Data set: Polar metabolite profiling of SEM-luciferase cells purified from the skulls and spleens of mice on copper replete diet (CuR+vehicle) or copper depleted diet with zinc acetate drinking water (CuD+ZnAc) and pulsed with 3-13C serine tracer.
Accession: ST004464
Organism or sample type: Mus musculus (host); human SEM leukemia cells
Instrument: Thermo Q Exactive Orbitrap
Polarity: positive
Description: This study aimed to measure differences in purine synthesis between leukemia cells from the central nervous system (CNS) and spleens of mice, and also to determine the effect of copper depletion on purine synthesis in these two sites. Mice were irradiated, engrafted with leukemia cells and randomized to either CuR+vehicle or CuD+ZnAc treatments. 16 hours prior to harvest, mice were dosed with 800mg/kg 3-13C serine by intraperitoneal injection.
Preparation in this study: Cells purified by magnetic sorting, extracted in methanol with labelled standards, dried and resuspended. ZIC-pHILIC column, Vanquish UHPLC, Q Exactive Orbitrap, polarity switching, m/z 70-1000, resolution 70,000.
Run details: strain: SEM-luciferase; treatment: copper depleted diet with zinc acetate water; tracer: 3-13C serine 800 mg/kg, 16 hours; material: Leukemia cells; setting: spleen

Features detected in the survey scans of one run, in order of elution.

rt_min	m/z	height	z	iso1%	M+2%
2.15	167.106	2.9e5	-	-	-
2.15	211.131	2.2e5	-	-	-
2.15	318.177	1.9e5	-	-	-
2.17	348.048	6.5e5	-	-	-
2.17	295.200	5.0e5	-	-	-
2.17	258.162	4.9e5	-	-	-
2.17	296.232	4.6e5	-	-	-
2.17	302.184	4.3e5	-	-	-
2.17	219.054	4.2e5	-	-	-
2.17	240.227	3.8e5	-	-	-
2.17	233.074	3.7e5	-	-	-
2.17	370.276	3.6e5	-	-	-
2.17	288.218	3.3e5	-	-	-
2.17	240.092	2.8e5	-	-	-
2.17	274.249	2.8e5	-	-	-
2.17	252.151	2.7e5	-	-	-
2.17	184.169	2.6e5	-	-	-
2.17	240.155	2.4e5	-	-	-
2.17	225.193	2.3e5	-	-	-
2.17	153.090	2.3e5	-	-	-
2.17	191.163	2.2e5	-	-	-
2.17	290.186	2.2e5	-	-	-
2.19	163.132	6.8e5	-	-	-
2.19	118.065	6.2e5	-	-	-
2.19	216.156	5.2e5	-	-	-
2.19	236.043	5.1e5	-	-	-
2.19	238.197	4.2e5	-	-	-
2.19	313.955	3.5e5	-	-	-
2.19	211.095	3.3e5	-	-	-
2.19	316.234	3.2e5	-	-	-
2.19	213.166	3.0e5	-	-	-
2.19	230.243	2.7e5	-	-	-
2.19	273.159	2.5e5	-	-	-
2.19	428.224	2.5e5	-	-	-
2.19	270.162	2.4e5	-	-	-
2.19	121.101	2.3e5	-	-	-
2.19	186.148	2.3e5	-	-	-
2.19	220.130	1.9e5	-	-	-
2.21	327.187	4.3e5	-	-	-
2.21	328.219	4.0e5	-	-	-
2.21	243.201	2.9e5	-	-	-
2.21	261.209	2.8e5	-	-	-
2.21	244.148	2.8e5	-	-	-
2.21	228.155	2.6e5	-	-	-
2.21	155.106	2.6e5	-	-	-
2.21	183.101	2.4e5	-	-	-
2.21	158.117	2.1e5	-	-	-
2.21	371.143	1.9e5	-	-	-
2.23	242.170	5.4e5	-	-	-
2.23	287.223	3.2e5	-	-	-
2.23	184.132	2.9e5	-	-	-
2.23	246.164	2.1e5	-	-	-
2.23	170.153	1.9e5	-	-	-
2.23	259.230	1.8e5	-	-	-
2.25	202.108	7.0e5	-	-	-
2.25	150.102	7.0e5	-	-	-
2.25	149.081	6.7e5	-	-	-
2.25	126.102	6.3e5	-	-	-
2.25	115.086	5.8e5	-	-	-
2.25	177.112	5.8e5	-	-	-
2.25	138.102	5.2e5	-	-	-
2.25	207.122	4.9e5	-	-	-
2.25	113.070	4.3e5	-	-	-
2.25	224.080	4.2e5	-	-	-
2.25	125.082	3.8e5	-	-	-
2.25	211.043	3.1e5	-	-	-
2.25	247.160	2.6e5	-	-	-
2.25	228.119	2.5e5	-	-	-
2.27	283.020	6.5e5	-	-	-
2.27	195.076	4.9e5	-	-	-
2.27	135.101	4.1e5	-	-	-
2.27	180.101	3.5e5	-	-	-
2.27	245.948	3.0e5	-	-	-
2.27	208.110	1.8e5	-	-	-
2.28	156.138	4.4e5	-	-	-
2.28	406.978	4.1e5	-	-	-
2.28	568.958	2.9e5	-	-	-
2.28	489.060	2.6e5	-	-	-
2.28	310.237	2.5e5	-	-	-
2.30	114.110	2.2e5	-	-	-
2.32	117.138	2.0e5	-	-	-
2.32	202.143	2.0e5	-	-	-
2.34	176.139	3.0e5	-	-	-
2.34	103.131	1.9e5	-	-	-
2.34	836.516	1.7e5	-	-	-
2.34	743.508	1.6e5	-	-	-
2.36	174.148	5.2e5	-	-	-
2.36	330.323	2.3e5	-	-	-
2.36	210.011	2.3e5	-	-	-
2.36	718.541	2.0e5	-	-	-
2.36	473.235	2.0e5	-	-	-
2.36	359.355	2.0e5	-	-	-
2.36	186.112	1.9e5	-	-	-
2.36	314.169	1.9e5	-	-	-
2.36	277.191	1.8e5	-	-	-
2.36	737.513	1.7e5	-	-	-
2.38	366.056	4.9e5	-	-	-
2.38	483.035	3.6e5	-	-	-
2.38	443.279	3.5e5	-	-	-
2.38	892.950	3.4e5	-	-	-
2.38	541.083	3.2e5	-	-	-
2.38	761.961	3.0e5	-	-	-
2.38	152.070	2.9e5	-	-	-
2.38	274.266	2.7e5	-	-	-
2.38	577.380	2.6e5	-	-	-
2.38	426.347	2.6e5	-	-	-
2.38	702.506	2.6e5	-	-	-
2.38	297.123	2.4e5	-	-	-
2.38	470.940	2.4e5	-	-	-
2.38	794.535	2.4e5	-	-	-
2.38	675.643	2.4e5	-	-	-
2.38	413.371	2.2e5	-	-	-
2.38	360.221	2.1e5	-	-	-
2.38	152.047	2.0e5	-	-	-
2.38	790.589	1.9e5	-	-	-
2.38	453.343	1.9e5	-	-	-
2.38	748.585	1.8e5	-	-	-
2.38	805.523	1.7e5	-	-	-
2.38	776.525	1.7e5	-	-	-
2.38	728.525	1.5e5	-	-	-
2.40	429.264	3.7e5	-	-	-
2.40	116.106	2.8e5	-	-	-
2.40	474.983	2.7e5	-	-	-
2.40	136.039	2.4e5	-	-	-
2.40	751.514	2.4e5	-	-	-
2.40	478.936	2.4e5	-	-	-
2.40	736.543	2.3e5	-	-	-
2.40	838.599	2.1e5	-	-	-
2.40	718.504	2.1e5	-	-	-
2.40	781.524	2.0e5	-	-	-
2.40	164.066	2.0e5	-	-	-
2.40	459.389	1.9e5	-	-	-
2.40	528.377	1.8e5	-	-	-
2.40	710.486	1.8e5	-	-	-
2.40	757.525	1.7e5	-	-	-
2.40	173.132	1.5e5	-	-	-
2.40	306.114	1.5e5	-	-	-
2.42	212.147	5.1e5	-	-	-
2.42	156.080	4.5e5	-	-	-
2.42	72.080	2.9e5	-	-	-
2.42	152.106	2.5e5	-	-	-
2.42	796.552	2.2e5	-	-	-
2.42	254.102	2.0e5	-	-	-
2.42	484.919	1.8e5	-	-	-
2.42	246.237	1.8e5	-	-	-
2.44	308.941	3.9e5	-	-	-
2.44	227.172	3.6e5	-	-	-
2.44	714.913	2.7e5	-	-	-
2.44	156.101	1.9e5	-	-	-
2.44	352.144	1.9e5	-	-	-
2.44	358.279	1.6e5	-	-	-
2.44	619.130	1.6e5	-	-	-
2.44	372.219	1.6e5	-	-	-
2.46	475.045	5.6e5	-	-	-
2.46	182.164	4.4e5	-	-	-
2.46	172.096	2.6e5	-	-	-
2.46	193.001	2.4e5	-	-	-
2.46	144.138	2.1e5	-	-	-
2.46	447.970	2.0e5	-	-	-
2.46	234.072	2.0e5	-	-	-
2.46	209.115	2.0e5	-	-	-
2.46	814.600	1.9e5	-	-	-
2.46	442.338	1.8e5	-	-	-
2.46	314.184	1.7e5	-	-	-
2.46	413.351	1.6e5	-	-	-
2.46	357.230	1.6e5	-	-	-
2.46	395.270	1.6e5	-	-	-
2.46	157.133	1.5e5	-	-	-
2.46	621.407	1.5e5	-	-	-
2.48	514.898	4.7e5	-	-	-
2.48	190.097	3.5e5	-	-	-
2.48	124.075	3.1e5	-	-	-
2.48	217.101	3.0e5	-	-	-
2.48	411.355	2.1e5	-	-	-
2.48	270.948	2.0e5	-	-	-
2.50	372.328	1.7e5	-	-	-
2.52	284.925	2.6e5	-	-	-
2.52	181.025	2.2e5	-	-	-
2.52	261.182	1.8e5	-	-	-
2.52	240.191	1.6e5	-	-	-
2.53	237.101	6.2e5	-	-	-
2.53	290.242	1.9e5	-	-	-
2.55	170.117	6.5e5	-	-	-
2.55	196.154	4.1e5	-	-	-
2.55	173.078	2.7e5	-	-	-
2.55	253.122	2.0e5	-	-	-
2.55	298.175	1.5e5	-	-	-
2.55	227.161	1.4e5	-	-	-
2.57	188.127	2.9e5	-	-	-
2.57	233.181	2.6e5	-	-	-
2.61	142.122	3.0e5	-	-	-
2.61	89.059	2.3e5	-	-	-
2.61	250.982	1.8e5	-	-	-
2.61	517.087	1.7e5	-	-	-
2.63	208.152	4.5e5	-	-	-
2.63	100.075	3.2e5	-	-	-
2.63	98.096	1.6e5	-	-	-
2.63	174.112	1.5e5	-	-	-
2.63	184.169	1.4e5	-	-	-
2.63	296.247	1.3e5	-	-	-
2.63	125.107	1.3e5	-	-	-
2.65	355.964	2.5e5	-	-	-
2.65	214.982	1.5e5	-	-	-
2.69	125.090	5.8e5	-	-	-
2.69	395.377	4.1e5	-	-	-
2.69	218.078	1.4e5	-	-	-
2.69	423.408	1.3e5	-	-	-
2.71	504.857	4.9e5	-	-	-
2.71	194.117	2.5e5	-	-	-
2.71	159.148	2.0e5	-	-	-
2.71	460.045	1.9e5	-	-	-
2.71	191.142	1.9e5	-	-	-
2.71	831.410	1.8e5	-	-	-
2.71	327.187	1.6e5	-	-	-
2.71	179.063	1.6e5	-	-	-
2.71	272.178	1.6e5	-	-	-
2.73	473.889	4.3e5	-	-	-
2.73	246.164	3.8e5	-	-	-
2.73	126.054	2.4e5	-	-	-
2.73	243.093	2.2e5	-	-	-
2.73	489.332	1.8e5	-	-	-
2.73	445.152	1.6e5	-	-	-
2.73	328.219	1.5e5	-	-	-
2.77	173.132	1.9e5	-	-	-
2.78	474.881	3.4e5	-	-	-
2.78	89.071	2.0e5	-	-	-
2.78	422.955	2.0e5	-	-	-
2.78	134.081	1.6e5	-	-	-
2.78	256.148	1.6e5	-	-	-
2.78	250.247	1.6e5	-	-	-
2.80	155.081	6.7e5	-	-	-
2.80	239.135	3.3e5	-	-	-
2.80	445.026	2.0e5	-	-	-
2.80	159.157	2.0e5	-	-	-
2.80	116.070	1.7e5	-	-	-
2.80	932.804	1.5e5	-	-	-
2.80	243.201	1.5e5	-	-	-
2.82	279.049	4.1e5	-	-	-
2.82	396.177	2.6e5	-	-	-
2.82	438.195	2.6e5	-	-	-
2.82	747.539	2.5e5	-	-	-
2.82	385.029	2.2e5	-	-	-
2.82	313.091	2.1e5	-	-	-
2.82	144.065	1.9e5	-	-	-
2.82	144.138	1.7e5	-	-	-
2.82	812.513	1.7e5	-	-	-
2.82	326.994	1.6e5	-	-	-
2.82	754.536	1.5e5	-	-	-
2.82	203.173	1.3e5	-	-	-
2.84	74.060	2.4e5	-	-	-
2.84	512.382	2.0e5	-	-	-
2.84	505.381	2.0e5	-	-	-
2.86	905.866	6.4e5	1	48	44
2.86	486.975	5.2e5	-	-	-
2.86	484.871	4.2e5	-	-	-
2.86	104.070	2.7e5	-	-	-
2.86	723.480	2.4e5	-	-	-
2.86	458.281	2.1e5	-	-	-
2.86	621.406	2.0e5	-	-	-
2.86	231.079	1.8e5	-	-	-
2.86	310.298	1.6e5	-	-	-
2.86	97.101	1.5e5	-	-	-
2.86	165.017	1.5e5	-	-	-
2.88	162.008	3.3e5	-	-	-
2.88	498.849	2.7e5	-	-	-
2.88	533.353	2.4e5	-	-	-
2.88	752.484	2.3e5	-	-	-
2.88	165.047	2.1e5	-	-	-
2.88	290.259	2.0e5	-	-	-
2.88	702.505	1.9e5	-	-	-
2.88	200.127	1.6e5	-	-	-
2.90	202.108	7.0e5	-	-	-
2.90	123.066	6.8e5	-	-	-
2.90	170.092	6.3e5	-	-	-
2.90	232.114	6.0e5	-	-	-
2.90	138.066	5.7e5	-	-	-
2.90	125.070	5.6e5	-	-	-
2.90	190.107	5.5e5	-	-	-
2.90	110.071	4.9e5	-	-	-
2.90	188.091	4.6e5	-	-	-
2.90	126.102	4.3e5	-	-	-
2.90	483.879	4.2e5	-	-	-
2.90	209.100	3.7e5	-	-	-
2.90	204.121	3.7e5	-	-	-
2.90	141.065	3.3e5	-	-	-
2.90	148.096	2.9e5	-	-	-
2.90	213.096	2.5e5	-	-	-
2.90	111.055	2.4e5	-	-	-
2.90	381.002	2.3e5	-	-	-
2.92	837.889	4.8e5	-	-	-
2.92	322.833	3.0e5	-	-	-
2.92	454.899	1.8e5	-	-	-
2.92	196.096	1.5e5	-	-	-
2.94	324.832	4.4e5	-	-	-
2.94	523.921	4.4e5	-	-	-
2.94	877.888	2.4e5	-	-	-
2.94	240.065	2.0e5	-	-	-
2.96	103.955	3.3e5	-	-	-
2.96	326.830	2.3e5	-	-	-
2.96	190.097	1.7e5	-	-	-
2.96	228.228	1.7e5	-	-	-
2.96	721.560	1.7e5	-	-	-
2.96	442.887	1.6e5	-	-	-
2.96	214.069	1.6e5	-	-	-
2.98	838.884	3.6e5	-	-	-
2.98	222.218	3.4e5	-	-	-
2.98	480.918	2.9e5	-	-	-
2.98	709.346	2.7e5	-	-	-
2.98	506.224	2.5e5	-	-	-
2.98	445.901	2.3e5	-	-	-
2.98	472.311	2.2e5	-	-	-
2.98	195.076	2.2e5	-	-	-
2.98	124.039	2.0e5	-	-	-
2.98	397.357	1.4e5	-	-	-
2.98	94.099	1.1e5	-	-	-
2.99	139.050	4.1e5	-	-	-
2.99	237.906	3.7e5	-	-	-
2.99	137.070	3.1e5	-	-	-
2.99	813.586	2.0e5	-	-	-
2.99	396.310	1.7e5	-	-	-
3.01	121.039	4.7e5	-	-	-
3.01	139.086	3.3e5	-	-	-
3.01	217.101	2.2e5	-	-	-
3.01	136.111	1.4e5	-	-	-
3.01	116.106	1.4e5	-	-	-
3.03	445.993	5.2e5	-	-	-
3.03	146.117	3.4e5	-	-	-
3.03	324.275	1.9e5	-	-	-
3.03	105.953	1.7e5	-	-	-
3.03	448.337	1.6e5	-	-	-
3.03	326.364	1.5e5	-	-	-
3.03	328.991	1.4e5	-	-	-
3.05	428.925	4.3e5	-	-	-
3.05	111.493	2.5e5	-	-	-
3.05	140.070	1.8e5	-	-	-
3.05	305.145	1.4e5	-	-	-
3.05	90.657	1.4e5	-	-	-
3.07	261.123	2.5e5	-	-	-
3.07	175.097	2.3e5	-	-	-
3.07	245.059	2.3e5	-	-	-
3.07	496.909	2.0e5	-	-	-
3.07	356.262	1.6e5	-	-	-
3.07	302.221	1.5e5	-	-	-
3.07	312.314	1.3e5	-	-	-
3.07	360.345	1.3e5	-	-	-
3.09	411.922	6.1e5	-	-	-
3.09	90.547	4.7e5	-	-	-
3.09	90.546	3.6e5	-	-	-
3.09	403.096	2.7e5	-	-	-
3.09	271.037	1.6e5	-	-	-
3.09	135.101	1.5e5	-	-	-
3.09	112.050	1.4e5	-	-	-
3.09	284.321	1.3e5	-	-	-
3.11	71.938	5.7e5	-	-	-
3.11	72.050	3.1e5	-	-	-
3.11	72.049	2.4e5	-	-	-
3.11	381.152	2.0e5	-	-	-
3.11	378.150	1.8e5	-	-	-
3.11	368.405	1.7e5	-	-	-
3.11	440.333	1.3e5	-	-	-
3.13	412.914	3.5e5	-	-	-
3.13	254.102	2.4e5	-	-	-
3.13	446.002	2.3e5	-	-	-
3.13	157.133	1.4e5	-	-	-
3.13	384.291	1.3e5	-	-	-
3.15	445.910	4.3e5	-	-	-
3.15	267.076	2.0e5	-	-	-
3.15	90.659	1.6e5	-	-	-
3.15	846.412	1.5e5	-	-	-
3.15	819.899	1.4e5	-	-	-
3.15	212.210	1.3e5	-	-	-
3.15	420.296	1.3e5	-	-	-
3.15	281.165	1.2e5	-	-	-
3.17	830.876	2.0e5	-	-	-
3.17	197.128	1.6e5	-	-	-
3.17	362.141	1.5e5	-	-	-
3.19	280.153	2.9e5	-	-	-
3.19	446.201	2.3e5	-	-	-
3.19	421.937	1.5e5	-	-	-
3.19	290.231	1.4e5	-	-	-
3.19	608.352	1.1e5	-	-	-
3.19	131.085	1.1e5	-	-	-
3.19	90.217	9.1e4	-	-	-
3.21	845.410	4.6e5	-	-	-
3.21	213.085	3.5e5	-	-	-
3.21	869.915	2.5e5	-	-	-
3.21	168.065	2.3e5	-	-	-
3.21	285.196	1.8e5	-	-	-
3.21	188.091	1.0e5	-	-	-
3.22	173.132	1.6e5	-	-	-
3.22	238.085	1.2e5	-	-	-
3.22	833.558	1.2e5	-	-	-
3.24	225.066	5.5e5	-	-	-
3.24	791.935	4.7e5	-	-	-
3.24	154.097	3.9e5	-	-	-
3.24	241.059	3.4e5	-	-	-
3.24	186.075	3.1e5	-	-	-
3.24	163.097	2.9e5	-	-	-
3.24	125.082	2.4e5	-	-	-
3.24	168.112	1.9e5	-	-	-
